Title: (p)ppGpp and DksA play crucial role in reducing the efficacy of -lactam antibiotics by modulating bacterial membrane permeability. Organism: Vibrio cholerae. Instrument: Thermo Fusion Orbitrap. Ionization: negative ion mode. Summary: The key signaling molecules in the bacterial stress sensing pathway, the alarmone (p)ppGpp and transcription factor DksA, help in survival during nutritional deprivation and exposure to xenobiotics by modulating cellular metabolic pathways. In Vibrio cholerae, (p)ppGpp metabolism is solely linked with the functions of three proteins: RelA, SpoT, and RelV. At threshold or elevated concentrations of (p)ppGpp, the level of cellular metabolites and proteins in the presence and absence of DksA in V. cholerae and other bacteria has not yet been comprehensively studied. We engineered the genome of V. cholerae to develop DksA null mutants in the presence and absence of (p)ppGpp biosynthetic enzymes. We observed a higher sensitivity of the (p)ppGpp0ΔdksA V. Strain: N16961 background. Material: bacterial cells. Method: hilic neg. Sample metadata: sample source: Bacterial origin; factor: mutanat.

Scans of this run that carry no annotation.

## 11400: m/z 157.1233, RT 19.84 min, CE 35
[59.0135, 100]

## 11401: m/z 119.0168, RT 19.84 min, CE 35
[59.0135, 100]

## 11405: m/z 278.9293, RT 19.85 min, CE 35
[249.1711, 19 / 198.8901, 18 / 141.0165, 23 / 127.1287, 20 / 64.0858, 22 / 59.0135, 100]

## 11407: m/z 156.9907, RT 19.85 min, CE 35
[59.0135, 100]

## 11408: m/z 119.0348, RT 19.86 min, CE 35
[59.0135, 100]

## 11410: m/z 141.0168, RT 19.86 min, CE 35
[59.0135, 100]

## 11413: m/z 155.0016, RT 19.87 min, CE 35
[59.0135, 100]

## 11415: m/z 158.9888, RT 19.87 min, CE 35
[61.0176, 6 / 60.9926, 4 / 59.0135, 100]

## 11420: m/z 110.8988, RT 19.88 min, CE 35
[96.1670, 84 / 94.9680, 100 / 91.2534, 96 / 70.0020, 84]

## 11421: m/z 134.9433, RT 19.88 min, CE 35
[99.9252, 100 / 89.0773, 37 / 83.1133, 37 / 65.0141, 42 / 59.0134, 84]

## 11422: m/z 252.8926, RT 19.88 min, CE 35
[235.1315, 30 / 209.9565, 30 / 150.0093, 29 / 149.9909, 40 / 149.9787, 35 / 59.0133, 100]

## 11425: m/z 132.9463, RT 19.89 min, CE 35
[111.9955, 11 / 61.9985, 12 / 61.0731, 14 / 59.0135, 100]

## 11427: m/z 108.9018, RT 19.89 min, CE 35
[91.9974, 100 / 88.0758, 94 / 65.0988, 78]

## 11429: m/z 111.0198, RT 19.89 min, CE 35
[111.0196, 100 / 97.1976, 48 / 86.1575, 60 / 85.3157, 64 / 71.2007, 52 / 62.5511, 53]

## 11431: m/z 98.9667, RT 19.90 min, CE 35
[72.9252, 18 / 60.9928, 100 / 59.0133, 26 / 52.7264, 14]

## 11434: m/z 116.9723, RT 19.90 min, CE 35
[109.8643, 48 / 99.9252, 100 / 75.0081, 45 / 73.0290, 58 / 60.0111, 37 / 59.0134, 72]

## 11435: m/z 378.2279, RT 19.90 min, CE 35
[323.7637, 50 / 236.9196, 44 / 222.9566, 47 / 211.8701, 41 / 199.0366, 44 / 163.7979, 52 / 70.0402, 49 / 59.0134, 100]

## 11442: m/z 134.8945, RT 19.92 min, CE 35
[134.8942, 100 / 105.1372, 16 / 104.0613, 16 / 99.9252, 31 / 92.0249, 14 / 59.0133, 54]

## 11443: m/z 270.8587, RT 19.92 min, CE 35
[171.1869, 68 / 79.9077, 55 / 69.9588, 60 / 59.0133, 100 / 56.0152, 65]

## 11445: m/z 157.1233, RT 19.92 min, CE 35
[59.0135, 100]

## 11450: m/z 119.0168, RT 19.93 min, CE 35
[59.0135, 100]

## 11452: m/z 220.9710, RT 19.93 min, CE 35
[174.8416, 43 / 81.0343, 43 / 75.9393, 36 / 63.0430, 37 / 59.0134, 100]

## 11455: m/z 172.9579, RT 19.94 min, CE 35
[154.9468, 100 / 96.8799, 24 / 57.9425, 24]

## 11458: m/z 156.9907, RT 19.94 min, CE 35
[59.0135, 100]

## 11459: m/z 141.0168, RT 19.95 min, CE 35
[59.0135, 100]

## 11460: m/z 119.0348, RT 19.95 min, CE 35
[59.0135, 100]

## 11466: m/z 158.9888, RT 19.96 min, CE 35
[60.9928, 7 / 59.0135, 100]

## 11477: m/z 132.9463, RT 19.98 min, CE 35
[98.0950, 10 / 79.0936, 11 / 69.0481, 12 / 59.0135, 100]

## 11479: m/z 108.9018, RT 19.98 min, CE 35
[98.9326, 89 / 87.5504, 75 / 84.7883, 92 / 81.7831, 92 / 80.7757, 100 / 76.2084, 81 / 71.8178, 81 / 70.8290, 79 / 63.3188, 84 / 61.9109, 78 / 59.1700, 79 / 57.2017, 81 / 55.2613, 83 / 50.1710, 85]

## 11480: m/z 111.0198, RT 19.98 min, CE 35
[111.0196, 100 / 85.7384, 46 / 70.6053, 47 / 55.1009, 52 / 54.5456, 40 / 50.9163, 52]
